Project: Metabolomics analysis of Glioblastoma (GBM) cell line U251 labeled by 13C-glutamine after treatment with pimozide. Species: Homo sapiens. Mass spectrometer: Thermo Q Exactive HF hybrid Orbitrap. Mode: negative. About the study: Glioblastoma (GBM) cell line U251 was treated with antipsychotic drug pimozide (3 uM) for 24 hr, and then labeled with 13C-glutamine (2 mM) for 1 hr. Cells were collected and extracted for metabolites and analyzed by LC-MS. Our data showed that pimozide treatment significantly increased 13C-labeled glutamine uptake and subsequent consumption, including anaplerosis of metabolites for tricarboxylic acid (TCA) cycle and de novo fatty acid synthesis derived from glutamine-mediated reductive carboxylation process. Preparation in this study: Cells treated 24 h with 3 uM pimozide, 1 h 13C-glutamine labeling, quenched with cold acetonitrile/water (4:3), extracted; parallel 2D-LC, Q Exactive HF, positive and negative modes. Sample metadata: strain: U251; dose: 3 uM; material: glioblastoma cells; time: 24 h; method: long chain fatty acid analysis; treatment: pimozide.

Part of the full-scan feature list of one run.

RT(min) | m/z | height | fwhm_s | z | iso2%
13.88 | 477.343 | 1.1e5 | 2 | - | -
13.88 | 351.009 | 1.0e5 | 28 | - | -
13.89 | 449.340 | 2.3e5 | 3 | - | -
13.89 | 323.259 | 2.3e5 | 3 | - | -
13.89 | 391.000 | 1.6e5 | 36 | - | -
13.89 | 337.287 | 1.2e5 | 3 | - | -
13.90 | 395.244 | 6.5e5 | 3 | 1 | -
13.91 | 619.411 | 2.3e5 | 3 | 1 | -
13.91 | 690.399 | 2.0e5 | 3 | 1 | -
13.91 | 477.260 | 1.2e5 | 3 | - | -
13.91 | 694.341 | 3.0e5 | 3 | 1 | 16
13.91 | 401.022 | 2.0e5 | 14 | - | -
13.91 | 399.026 | 1.5e5 | 10 | - | -
13.91 | 672.426 | 1.3e5 | 6 | 1 | -
13.91 | 718.423 | 9.9e4 | 3 | 1 | -
13.92 | 704.413 | 3.1e5 | 3 | 1 | -
13.92 | 303.233 | 1.6e5 | 7 | 1 | -
13.92 | 403.019 | 1.5e5 | 16 | - | -
13.92 | 233.191 | 1.5e5 | 3 | 1 | -
13.92 | 612.381 | 1.0e5 | 4 | 1 | 49
13.93 | 269.212 | 4.9e5 | 3 | 1 | -
13.93 | 303.273 | 1.1e5 | 3 | - | -
13.96 | 714.388 | 2.1e5 | 2 | 1 | -
13.96 | 584.420 | 8.8e4 | 3 | - | -
13.96 | 403.163 | 1.1e5 | 5 | - | -
13.97 | 538.322 | 1.3e5 | 9 | - | -
13.97 | 417.179 | 1.2e5 | 4 | - | -
13.97 | 596.430 | 6.9e5 | 3 | 1 | 7
13.97 | 583.418 | 4.0e5 | 3 | - | -
13.97 | 778.637 | 1.5e5 | 2 | 1 | -
13.97 | 491.374 | 6.0e5 | 3 | 1 | 9
13.97 | 495.442 | 1.9e5 | 3 | 1 | -
13.97 | 481.347 | 1.6e5 | 3 | 1 | 33
13.97 | 370.145 | 8.9e4 | 5 | - | -
13.97 | 323.221 | 7.1e5 | 3 | 1 | -
13.97 | 505.389 | 4.9e5 | 3 | 1 | 7
13.97 | 687.596 | 3.1e5 | 2 | 1 | 16
13.97 | 505.425 | 1.3e5 | 3 | 1 | -
13.97 | 405.224 | 8.9e4 | 3 | - | -
13.97 | 566.364 | 8.8e4 | 2 | 1 | -
13.98 | 537.319 | 3.6e5 | 8 | - | -
13.98 | 449.291 | 2.3e5 | 3 | - | -
13.98 | 463.307 | 1.8e5 | 3 | 1 | -
13.98 | 309.205 | 5.8e5 | 4 | 1 | -
13.98 | 341.143 | 3.0e5 | 3 | 1 | -
13.99 | 291.233 | 2.5e5 | 3 | 1 | -
13.99 | 368.317 | 1.6e5 | 3 | - | -
13.99 | 256.237 | 1.6e5 | 4 | - | -
13.99 | 440.911 | 1.3e5 | 22 | - | -
13.99 | 311.223 | 8.9e4 | 2 | - | -
14.00 | 610.515 | 1.1e5 | 3 | - | -
14.00 | 265.217 | 2.4e5 | 3 | - | -
14.00 | 394.263 | 1.1e5 | 3 | - | -
14.00 | 621.512 | 9.2e4 | 2 | - | -
14.00 | 609.512 | 2.8e5 | 3 | - | -
14.00 | 234.976 | 1.9e5 | 25 | - | -
14.01 | 394.905 | 1.1e5 | 26 | - | -
14.01 | 396.902 | 9.8e4 | 25 | - | -
14.01 | 405.304 | 2.4e5 | 3 | 1 | -
14.01 | 497.288 | 1.4e5 | 10 | - | -
14.01 | 445.318 | 1.2e5 | 3 | - | -
14.01 | 455.210 | 1.1e5 | 3 | 1 | -
14.01 | 419.319 | 1.9e5 | 3 | 1 | -
14.02 | 407.312 | 1.1e5 | 3 | - | -
14.02 | 558.321 | 1.1e5 | 4 | - | -
14.03 | 422.292 | 1.3e5 | 3 | - | -
14.03 | 353.306 | 2.3e5 | 4 | 1 | -
14.04 | 722.463 | 3.5e5 | 11 | 1 | -
14.04 | 651.353 | 2.8e5 | 5 | 1 | 9
14.04 | 736.478 | 1.9e5 | 12 | 1 | -
14.04 | 683.528 | 1.3e5 | 3 | - | -
14.05 | 493.070 | 9.1e4 | 3 | 1 | -
14.05 | 560.334 | 1.9e5 | 3 | - | -
14.05 | 574.354 | 1.2e5 | 3 | - | -
14.06 | 592.271 | 1.3e5 | 3 | 1 | -
14.06 | 447.064 | 1.7e5 | 3 | - | -
14.06 | 435.349 | 3.2e5 | 3 | 1 | -
14.06 | 534.356 | 2.2e5 | 4 | - | -
14.07 | 283.243 | 1.7e5 | 3 | 1 | -
14.07 | 396.224 | 1.0e5 | 3 | - | -
14.07 | 653.302 | 6.0e5 | 5 | 1 | 11
14.07 | 655.474 | 1.1e5 | 2 | 1 | -
14.07 | 395.221 | 4.0e5 | 3 | - | -
14.07 | 409.236 | 2.5e5 | 3 | - | -
14.08 | 341.270 | 3.0e5 | 3 | 1 | -
14.08 | 743.585 | 1.4e5 | 4 | - | -
14.09 | 675.354 | 1.3e5 | 4 | - | -
14.09 | 594.414 | 6.6e5 | 3 | 1 | -
14.11 | 458.350 | 6.6e5 | 4 | 1 | -
14.11 | 622.410 | 5.1e5 | 3 | 1 | 10
14.11 | 422.962 | 4.2e5 | 38 | 1 | -
14.11 | 451.320 | 3.5e5 | 4 | 1 | 37
14.11 | 636.426 | 2.8e5 | 3 | 1 | -
14.11 | 418.969 | 2.7e5 | 37 | - | -
14.11 | 522.321 | 1.9e5 | 5 | 1 | -
14.11 | 478.338 | 1.0e5 | 5 | - | -
14.11 | 220.960 | 9.8e4 | 43 | - | -
14.11 | 457.317 | 2.3e5 | 3 | 1 | -
14.11 | 669.569 | 1.3e5 | 2 | 1 | -
14.12 | 420.965 | 5.2e5 | 38 | 1 | -
14.12 | 424.959 | 1.8e5 | 37 | - | -
14.12 | 442.908 | 1.2e5 | 23 | - | -
14.12 | 323.259 | 1.2e5 | 3 | - | -
14.12 | 686.443 | 4.0e5 | 3 | 1 | 11
14.12 | 621.209 | 1.4e5 | 3 | 1 | -
14.13 | 563.326 | 9.2e4 | 5 | - | -
14.13 | 561.321 | 5.8e5 | 5 | 1 | -
14.14 | 585.365 | 8.9e4 | 3 | - | -
14.14 | 571.349 | 9.2e4 | 3 | - | -
14.15 | 471.332 | 9.2e4 | 3 | - | -
14.16 | 369.313 | 1.2e5 | 3 | - | -
14.16 | 485.282 | 2.0e5 | 8 | - | -
14.17 | 362.283 | 1.2e5 | 3 | - | -
14.17 | 322.214 | 5.3e5 | 7 | - | -
14.17 | 648.427 | 2.4e5 | 3 | 1 | -
14.17 | 719.584 | 1.7e5 | 3 | - | -
14.17 | 662.443 | 1.3e5 | 3 | 1 | -
14.17 | 422.291 | 1.3e5 | 3 | - | -
14.18 | 443.301 | 1.8e5 | 3 | 1 | -
14.18 | 373.275 | 1.5e5 | 3 | 1 | -
14.18 | 683.528 | 1.3e5 | 2 | 1 | -
14.18 | 385.236 | 5.5e5 | 3 | - | -
14.18 | 313.238 | 9.9e4 | 3 | - | -
14.18 | 607.473 | 3.7e5 | 2 | 1 | -
14.18 | 376.957 | 1.1e5 | 14 | - | -
14.18 | 349.239 | 1.5e5 | 3 | 1 | -
14.18 | 453.224 | 1.1e5 | 3 | 1 | -
14.18 | 443.151 | 1.1e5 | 4 | - | -
14.19 | 629.457 | 1.8e5 | 2 | 1 | -
14.19 | 386.239 | 1.5e5 | 3 | - | -
14.19 | 388.211 | 8.6e4 | 3 | - | -
14.19 | 403.158 | 3.4e5 | 3 | 1 | -
14.19 | 583.473 | 1.0e5 | 3 | - | -
14.19 | 301.011 | 9.3e4 | 37 | - | -
14.20 | 564.374 | 1.0e5 | 3 | 1 | -
14.20 | 605.455 | 1.0e5 | 3 | 1 | -
14.20 | 407.312 | 9.0e4 | 3 | - | -
14.20 | 775.406 | 8.7e4 | 7 | - | -
14.20 | 455.212 | 2.0e5 | 3 | 1 | -
14.20 | 379.159 | 1.4e5 | 4 | - | -
14.20 | 323.207 | 1.0e5 | 7 | - | -
14.21 | 405.304 | 1.8e5 | 6 | - | -
14.21 | 419.320 | 1.7e5 | 4 | - | -
14.21 | 481.208 | 1.2e5 | 4 | - | -
14.22 | 347.221 | 3.4e5 | 5 | - | -
14.22 | 361.237 | 2.2e5 | 4 | - | -
14.22 | 652.356 | 2.1e5 | 5 | 1 | -
14.22 | 637.533 | 1.2e5 | 3 | - | -
14.22 | 325.239 | 3.3e5 | 5 | - | -
14.22 | 651.353 | 6.1e5 | 5 | - | -
14.23 | 441.278 | 1.7e5 | 3 | 1 | 35
14.23 | 353.306 | 1.6e5 | 6 | - | -
14.24 | 467.329 | 1.0e5 | 3 | - | -
14.24 | 448.307 | 1.8e5 | 3 | 1 | 10
14.24 | 608.430 | 1.3e5 | 3 | - | -
14.24 | 285.253 | 1.0e5 | 3 | - | -
14.24 | 685.544 | 9.7e4 | 2 | 1 | -
14.25 | 466.326 | 3.7e5 | 3 | - | -
14.27 | 312.254 | 1.0e5 | 3 | - | -
14.28 | 471.267 | 2.5e5 | 8 | - | -
14.29 | 459.333 | 6.7e5 | 5 | 1 | -
14.29 | 457.316 | 2.1e5 | 3 | 1 | -
14.29 | 473.349 | 4.2e5 | 5 | 1 | -
14.30 | 389.291 | 2.1e5 | 5 | 1 | -
14.31 | 648.426 | 4.5e5 | 4 | 1 | -
14.31 | 662.442 | 2.2e5 | 4 | 1 | -
14.31 | 349.275 | 6.2e5 | 3 | 1 | 9
14.32 | 751.408 | 2.7e5 | 19 | 1 | -
14.34 | 518.362 | 1.2e5 | 4 | - | -
14.34 | 340.286 | 4.1e5 | 3 | 1 | 6
14.35 | 650.369 | 2.2e5 | 7 | 1 | -
14.36 | 537.320 | 2.4e5 | 10 | 1 | -
14.36 | 560.373 | 2.0e5 | 3 | 1 | -
14.36 | 558.321 | 8.9e4 | 5 | - | -
14.37 | 394.268 | 9.1e4 | 3 | - | -
14.37 | 509.432 | 2.2e5 | 3 | 1 | -
14.37 | 407.280 | 1.6e5 | 3 | 1 | -
14.38 | 393.265 | 3.4e5 | 3 | - | -
14.38 | 371.222 | 9.7e4 | 4 | 1 | -
14.39 | 493.070 | 2.7e5 | 3 | 1 | -
14.39 | 698.443 | 8.6e4 | 3 | 1 | -
14.39 | 507.086 | 1.3e5 | 3 | 1 | 30
14.40 | 448.307 | 1.3e5 | 3 | - | -
14.41 | 457.317 | 6.1e5 | 3 | 1 | -
14.41 | 422.327 | 2.5e5 | 3 | 1 | -
14.41 | 685.544 | 1.7e5 | 3 | 1 | 17
14.41 | 436.344 | 1.5e5 | 3 | 1 | -
14.41 | 720.357 | 1.1e5 | 3 | 1 | -
14.42 | 369.301 | 3.0e5 | 3 | 1 | -
14.42 | 454.926 | 8.8e4 | 39 | - | -
14.43 | 283.246 | 4.0e5 | 3 | 1 | -
14.43 | 374.961 | 1.1e5 | 14 | - | -
14.43 | 455.195 | 9.7e4 | 4 | - | -
14.43 | 581.455 | 3.3e5 | 3 | 1 | 18
14.43 | 380.161 | 1.9e5 | 3 | - | -
14.43 | 434.980 | 1.8e5 | 17 | - | -
14.43 | 285.254 | 1.7e5 | 3 | 1 | -
14.43 | 283.264 | 1.4e5 | 8 | 1 | -
14.43 | 635.527 | 1.1e5 | 2 | - | -
14.43 | 398.272 | 9.7e4 | 3 | - | -
14.43 | 364.211 | 9.5e4 | 3 | - | -
14.43 | 678.372 | 1.2e5 | 4 | - | -
14.43 | 429.224 | 1.1e5 | 4 | - | -
14.43 | 379.159 | 5.8e5 | 3 | - | -
14.43 | 547.473 | 4.5e5 | 2 | 1 | -
14.43 | 441.212 | 4.3e5 | 4 | - | -
14.43 | 439.309 | 1.7e5 | 2 | - | -
14.43 | 440.216 | 1.1e5 | 4 | - | -
14.44 | 595.531 | 1.3e5 | 2 | - | -
14.44 | 513.311 | 2.6e5 | 9 | 1 | -
14.44 | 453.319 | 1.2e5 | 5 | 1 | -
14.44 | 569.455 | 2.3e5 | 2 | 1 | -
14.44 | 215.093 | 1.7e5 | 6 | - | -
14.44 | 535.473 | 1.5e5 | 4 | 1 | -
14.44 | 442.215 | 1.5e5 | 4 | - | -
14.44 | 247.207 | 1.3e5 | 6 | - | -
14.45 | 415.216 | 5.7e5 | 3 | 1 | 81
14.45 | 440.284 | 5.3e5 | 3 | 1 | -
14.45 | 422.274 | 4.5e5 | 2 | 1 | -
14.45 | 748.480 | 4.3e5 | 9 | 1 | 13
14.45 | 677.369 | 3.0e5 | 4 | - | -
14.45 | 367.231 | 2.9e5 | 5 | - | -
14.45 | 762.495 | 2.3e5 | 8 | 1 | -
14.45 | 259.001 | 1.9e5 | 212 | - | -
14.45 | 293.176 | 1.6e5 | 4 | - | -
14.45 | 398.213 | 1.3e5 | 3 | - | -
14.45 | 381.247 | 1.1e5 | 3 | - | -
14.45 | 432.984 | 1.1e5 | 11 | - | -
14.45 | 683.585 | 9.6e4 | 2 | 1 | -
14.45 | 661.541 | 9.3e4 | 2 | - | -
14.45 | 427.307 | 3.3e5 | 3 | 1 | -
14.45 | 441.322 | 2.5e5 | 3 | 1 | -
14.45 | 314.242 | 1.3e5 | 4 | - | -
14.45 | 245.103 | 1.3e5 | 4 | - | -
14.45 | 350.240 | 1.0e5 | 3 | - | -
14.45 | 583.531 | 1.5e5 | 3 | 1 | -
14.45 | 257.103 | 1.1e5 | 5 | - | -
14.45 | 273.134 | 9.9e4 | 5 | - | -
14.45 | 259.119 | 9.8e4 | 5 | - | -
14.46 | 313.239 | 6.2e5 | 5 | - | -
14.46 | 335.221 | 5.5e5 | 4 | 1 | -
14.46 | 361.296 | 4.6e5 | 3 | 1 | -
14.46 | 557.337 | 3.7e5 | 4 | 1 | -
14.46 | 449.349 | 3.4e5 | 3 | 1 | 8
14.46 | 463.365 | 2.6e5 | 3 | 1 | -
14.46 | 351.268 | 1.8e5 | 2 | 1 | -
14.46 | 639.576 | 1.7e5 | 2 | - | -
14.46 | 417.278 | 1.3e5 | 2 | - | -
14.46 | 418.214 | 1.2e5 | 20 | - | -
14.46 | 696.976 | 1.2e5 | 2 | - | -
14.46 | 557.454 | 1.0e5 | 3 | 1 | -
14.46 | 349.237 | 4.7e5 | 3 | - | -
14.46 | 269.238 | 4.3e5 | 4 | - | -
14.46 | 367.158 | 3.2e5 | 3 | - | -
14.46 | 196.026 | 1.7e5 | 5 | - | -
14.46 | 436.977 | 1.4e5 | 21 | - | -
14.47 | 671.418 | 2.3e5 | 2 | 1 | 7
14.47 | 368.161 | 9.6e4 | 3 | - | -
14.47 | 707.394 | 8.8e4 | 2 | 1 | -
14.47 | 788.973 | 8.9e4 | 4 | - | -
14.48 | 397.236 | 1.8e5 | 3 | 1 | -
14.48 | 429.177 | 1.7e5 | 3 | - | -
14.48 | 411.252 | 1.5e5 | 3 | 1 | -
14.50 | 409.333 | 1.1e5 | 6 | 1 | -
14.51 | 431.336 | 2.0e5 | 3 | - | -
14.51 | 430.332 | 1.9e5 | 3 | - | -
14.51 | 722.462 | 1.5e5 | 6 | 1 | -
14.51 | 634.411 | 8.7e4 | 7 | 1 | -
14.51 | 432.339 | 1.4e5 | 3 | - | -
14.52 | 429.329 | 2.9e5 | 3 | - | -
14.53 | 602.347 | 9.9e4 | 8 | 1 | -
14.53 | 329.270 | 1.8e5 | 3 | - | -
14.55 | 593.407 | 3.3e5 | 3 | 1 | 9
14.55 | 607.422 | 2.1e5 | 3 | 1 | 11
14.55 | 390.301 | 1.4e5 | 3 | 1 | -
14.55 | 416.318 | 1.2e5 | 3 | - | -
14.55 | 585.365 | 1.4e5 | 3 | 1 | 26
14.56 | 434.337 | 2.4e5 | 6 | - | -
14.56 | 351.254 | 1.3e5 | 3 | 1 | -
14.56 | 601.362 | 1.1e5 | 7 | - | -
14.56 | 281.239 | 6.0e5 | 3 | - | -
14.56 | 361.237 | 3.9e5 | 4 | - | -
14.56 | 552.331 | 1.6e5 | 7 | 1 | -
14.56 | 291.233 | 1.6e5 | 3 | 1 | -
14.57 | 581.456 | 9.9e4 | 3 | - | -
14.57 | 351.291 | 1.7e5 | 3 | - | -
14.57 | 571.349 | 9.9e4 | 3 | 1 | -
14.57 | 347.221 | 6.6e5 | 3 | 1 | -
14.57 | 325.239 | 4.6e5 | 4 | 1 | -
14.57 | 559.474 | 2.8e5 | 2 | 1 | -
14.57 | 373.297 | 2.7e5 | 3 | - | -
14.57 | 564.345 | 2.0e5 | 3 | 1 | -
14.57 | 359.281 | 1.5e5 | 4 | 1 | -
14.57 | 429.224 | 8.5e4 | 4 | 1 | -
14.58 | 353.216 | 3.3e5 | 7 | 1 | -
14.58 | 398.328 | 1.5e5 | 4 | - | -
14.58 | 362.240 | 9.2e4 | 4 | - | -
14.59 | 379.159 | 1.4e5 | 4 | 1 | -
14.60 | 247.207 | 1.8e5 | 6 | 1 | -
14.60 | 439.307 | 1.0e5 | 3 | 1 | -
14.61 | 453.359 | 3.3e5 | 3 | 1 | -
14.62 | 416.285 | 5.0e5 | 5 | 1 | 14
14.62 | 645.390 | 1.7e5 | 3 | 1 | -
14.63 | 283.228 | 3.2e5 | 3 | 1 | -
14.63 | 534.320 | 1.0e5 | 4 | - | -
14.63 | 367.159 | 4.5e5 | 3 | - | -
14.63 | 557.277 | 3.0e5 | 3 | 1 | 24
14.63 | 535.473 | 3.0e5 | 2 | 1 | -
14.63 | 323.221 | 2.9e5 | 3 | 1 | -
14.63 | 355.159 | 2.1e5 | 3 | - | -
14.63 | 545.455 | 1.3e5 | 2 | 1 | -
14.63 | 352.210 | 1.0e5 | 2 | - | -
14.63 | 774.964 | 9.9e4 | 3 | - | -
14.63 | 337.237 | 3.1e5 | 3 | 1 | -
14.63 | 523.473 | 2.7e5 | 2 | 1 | -
14.63 | 327.254 | 1.7e5 | 4 | - | -
14.63 | 557.455 | 1.5e5 | 2 | 1 | -
14.63 | 428.309 | 8.9e4 | 6 | - | -
14.63 | 689.419 | 8.8e4 | 3 | 1 | -
14.64 | 368.161 | 1.2e5 | 3 | - | -
14.64 | 257.239 | 1.9e5 | 3 | - | -
14.64 | 783.995 | 9.3e4 | 2 | - | -
14.64 | 301.239 | 4.1e5 | 3 | - | -
14.65 | 725.390 | 3.7e5 | 5 | 1 | -
14.65 | 242.176 | 2.6e5 | 3 | 1 | -
14.65 | 276.992 | 1.4e5 | 132 | - | -
14.66 | 447.333 | 2.7e5 | 4 | 1 | -
14.66 | 433.315 | 2.5e5 | 2 | 1 | -
14.67 | 224.029 | 4.4e5 | 3 | - | -
14.67 | 225.025 | 2.4e5 | 3 | - | -
14.67 | 735.532 | 9.9e4 | 3 | - | -
14.68 | 282.244 | 1.3e5 | 3 | - | -
14.68 | 596.430 | 1.1e5 | 3 | - | -
14.68 | 415.306 | 1.0e5 | 3 | - | -
14.69 | 653.407 | 9.8e4 | 3 | - | -
14.69 | 358.994 | 9.5e4 | 51 | - | -
14.69 | 471.333 | 9.0e4 | 3 | - | -
14.70 | 360.284 | 5.5e5 | 3 | 1 | -
14.71 | 356.281 | 1.7e5 | 3 | - | -
14.71 | 635.545 | 1.0e5 | 2 | 1 | -
14.72 | 269.250 | 9.4e4 | 3 | - | -
14.72 | 340.211 | 9.0e4 | 2 | - | -
14.72 | 353.271 | 8.9e4 | 2 | - | -
14.72 | 439.197 | 6.1e5 | 2 | 1 | -
14.72 | 438.201 | 1.4e5 | 1 | - | -
14.73 | 413.201 | 2.9e5 | 2 | 1 | -
14.73 | 317.248 | 2.2e5 | 3 | 1 | -
14.73 | 737.390 | 2.0e5 | 4 | 1 | -
14.73 | 202.996 | 9.0e4 | 4 | - | -
14.73 | 309.172 | 8.7e4 | 2 | - | -
14.73 | 391.206 | 8.7e4 | 3 | - | -
14.73 | 417.278 | 1.8e5 | 2 | - | -
14.73 | 345.156 | 9.3e4 | 4 | - | -
14.73 | 341.307 | 2.0e5 | 3 | - | -
14.73 | 387.028 | 1.1e5 | 1 | - | -
14.73 | 359.170 | 9.8e4 | 3 | - | -
14.74 | 674.444 | 3.3e5 | 3 | 1 | -
14.74 | 688.459 | 2.6e5 | 3 | - | -
14.74 | 638.546 | 2.0e5 | 2 | - | -
14.74 | 245.103 | 1.5e5 | 3 | - | -
14.74 | 267.009 | 1.4e5 | 4 | - | -
14.74 | 375.133 | 1.2e5 | 4 | - | -
14.74 | 381.246 | 8.7e4 | 4 | - | -
14.75 | 441.323 | 5.2e5 | 3 | 1 | -
14.75 | 637.543 | 4.8e5 | 3 | - | -
14.75 | 427.307 | 4.0e5 | 3 | 1 | -
14.75 | 419.240 | 3.5e5 | 5 | - | -
14.75 | 261.253 | 2.5e5 | 4 | - | -
14.75 | 366.302 | 2.0e5 | 2 | - | -
14.75 | 273.135 | 1.1e5 | 12 | - | -
14.75 | 477.359 | 5.2e5 | 3 | 1 | -
14.75 | 353.163 | 4.4e5 | 4 | - | -
14.75 | 339.233 | 3.8e5 | 3 | 1 | -
14.75 | 463.343 | 3.5e5 | 2 | 1 | -
14.75 | 315.254 | 2.9e5 | 4 | - | -
14.75 | 431.195 | 2.2e5 | 7 | - | -
14.75 | 421.332 | 2.1e5 | 1 | - | -
14.75 | 561.490 | 2.1e5 | 2 | - | -
14.75 | 339.201 | 1.5e5 | 1 | - | -
14.75 | 259.246 | 6.4e5 | 4 | 1 | -
14.75 | 627.415 | 3.4e5 | 5 | - | -
14.75 | 387.253 | 1.3e5 | 1 | - | -
14.75 | 298.239 | 3.9e5 | 4 | - | -
14.75 | 186.114 | 3.3e5 | 5 | - | -
14.75 | 596.400 | 2.1e5 | 3 | - | -
14.75 | 601.443 | 1.4e5 | 4 | - | -
14.76 | 293.177 | 2.3e5 | 6 | - | -
14.76 | 335.227 | 1.6e5 | 3 | - | -
14.76 | 535.464 | 1.4e5 | 4 | - | -
14.76 | 231.087 | 1.4e5 | 3 | - | -
14.76 | 325.184 | 3.8e5 | 3 | - | -
14.76 | 212.660 | 1.6e5 | 1 | - | -
14.76 | 615.460 | 2.8e5 | 5 | 1 | -
14.76 | 515.486 | 1.2e5 | 2 | - | -
14.76 | 405.224 | 3.5e5 | 5 | - | -
14.76 | 303.245 | 2.0e5 | 4 | - | -
14.76 | 629.414 | 1.6e5 | 4 | - | -
14.76 | 265.147 | 1.4e5 | 2 | - | -
14.77 | 311.169 | 2.3e5 | 3 | - | -
14.77 | 216.854 | 2.0e5 | 2 | - | -
